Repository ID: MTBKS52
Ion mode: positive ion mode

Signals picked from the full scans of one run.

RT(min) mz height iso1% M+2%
15.63 498.504 3.0e1 - -
15.63 647.632 2.7e1 - -
15.63 506.464 2.4e1 - -
15.63 453.775 1.6e1 - -
15.63 136.022 1.2e1 - -
15.63 190.902 1.0e1 - -
15.64 636.645 5.5e1 48 -
15.64 618.591 5.2e1 - -
15.64 553.556 3.8e1 - -
15.64 600.551 3.6e1 - -
15.64 598.620 2.6e1 - -
15.64 597.608 2.2e1 - -
15.64 284.906 1.9e1 - -
15.64 661.449 1.8e1 - -
15.64 518.475 1.6e1 - -
15.64 654.593 1.6e1 - -
15.64 524.521 4.6e1 - -
15.64 542.549 2.8e1 - -
15.64 572.516 2.8e1 - -
15.64 556.580 2.2e1 - -
15.64 717.720 1.3e1 - -
15.65 510.498 4.6e1 - -
15.65 644.619 3.4e1 - -
15.65 607.591 2.9e1 - -
15.65 663.660 2.4e1 - -
15.65 684.642 2.1e1 - -
15.65 492.460 2.0e1 - -
15.65 500.525 1.7e1 - -
15.65 667.683 1.6e1 - -
15.65 742.706 1.5e1 - -
15.66 551.527 3.8e1 - -
15.66 496.483 3.7e1 - -
15.66 605.583 3.4e1 - -
15.66 928.259 1.1e1 - -
15.67 624.637 5.0e1 - -
15.67 609.611 3.4e1 - -
15.67 539.544 3.0e1 - -
15.67 165.991 2.5e1 - -
15.67 142.990 2.5e1 - -
15.67 484.482 2.4e1 - -
15.67 617.596 2.1e1 - -
15.67 615.573 1.9e1 - -
15.67 559.501 1.6e1 - -
15.67 728.701 1.6e1 - -
15.67 670.626 1.6e1 - -
15.67 113.964 1.1e1 - -
15.68 406.326 4.3e1 - -
15.68 537.518 3.1e1 - -
15.68 603.569 2.7e1 - -
15.68 716.697 1.9e1 - -
15.68 722.748 1.4e1 - -
15.68 494.799 1.4e1 - -
15.69 515.352 2.0e1 - -
15.70 616.578 4.4e1 - -
15.70 546.500 3.2e1 - -
15.70 651.654 2.5e1 - -
15.70 284.908 2.4e1 - -
15.70 626.554 2.2e1 - -
15.70 587.513 1.6e1 - -
15.70 241.879 1.0e1 - -
15.70 588.543 5.2e1 - -
15.70 610.630 4.7e1 53 -
15.70 605.589 3.3e1 - -
15.70 706.727 2.6e1 - -
15.70 617.420 2.4e1 - -
15.70 584.509 1.9e1 - -
15.70 547.501 1.9e1 - -
15.71 512.515 4.0e1 - -
15.71 658.626 3.3e1 - -
15.71 692.701 2.3e1 - -
15.71 507.461 1.6e1 - -
15.72 565.554 3.7e1 - -
15.72 626.570 2.4e1 - -
15.72 506.461 2.3e1 - -
15.72 427.299 2.2e1 - -
15.72 453.775 1.8e1 - -
15.73 636.637 5.5e1 - -
15.73 413.269 3.4e1 - -
15.73 498.511 2.6e1 - -
15.73 471.326 2.2e1 - -
15.73 744.723 1.4e1 - -
15.74 223.987 3.4e1 - -
15.74 609.614 3.4e1 - -
15.74 406.331 2.4e1 - -
15.74 670.632 2.4e1 - -
15.74 720.754 1.7e1 - -
15.74 497.488 1.7e1 - -
15.75 630.594 5.0e1 - -
15.75 660.641 4.2e1 54 -
15.75 539.528 3.0e1 - -
15.75 561.519 2.6e1 - -
15.75 542.557 2.5e1 - -
15.75 158.966 1.5e1 - -
15.75 102.129 1.2e1 - -
15.75 674.657 4.1e1 49 -
15.75 485.348 3.9e1 - -
15.75 623.640 2.8e1 - -
15.75 556.579 2.7e1 - -
15.75 511.509 2.1e1 - -
15.75 687.667 1.7e1 - -
